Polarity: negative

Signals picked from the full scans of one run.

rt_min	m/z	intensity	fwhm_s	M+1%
17.27	467.352	7.3e1	21	-
17.31	1033.779	9.4e1	15	-
17.32	669.530	1.7e3	8	55
17.32	769.444	7.4e1	6	-
17.33	527.454	1.6e2	11	43
17.33	200.865	7.7e1	4	-
17.37	966.821	1.9e2	6	-
17.37	1047.793	9.6e1	21	-
17.37	1141.854	7.4e1	32	-
17.39	1123.900	1.0e2	7	-
17.40	1063.809	7.4e1	10	63
17.40	479.338	1.4e2	19	-
17.41	683.514	2.1e2	22	-
17.45	793.521	1.9e2	4	38
17.45	1149.864	8.2e1	8	-
17.45	134.898	7.4e1	21	-
17.45	697.522	4.2e2	9	59
17.46	641.495	9.9e1	5	48
17.46	1034.793	7.8e1	6	-
17.49	1033.781	8.9e1	13	-
17.50	1122.887	2.2e2	12	-
17.50	707.439	1.8e2	4	-
17.51	819.535	9.5e2	3	50
17.51	747.478	2.0e2	3	47
17.51	713.425	1.0e2	3	-
17.51	708.460	7.8e1	5	-
17.51	1108.867	7.2e1	3	-
17.51	1148.879	9.3e1	20	-
17.51	902.691	7.9e1	19	-
17.52	845.619	7.5e1	6	-
17.52	1034.774	7.5e1	6	-
17.55	465.357	4.2e2	2	-
17.56	117.927	7.4e1	11	-
17.58	1063.792	7.3e1	7	-
17.60	205.873	1.3e2	6	-
17.60	1123.870	7.4e1	4	-
17.61	114.939	2.5e2	7	-
17.61	203.875	1.5e2	5	-
17.62	1118.877	7.3e1	5	-
17.63	669.502	1.2e3	6	48
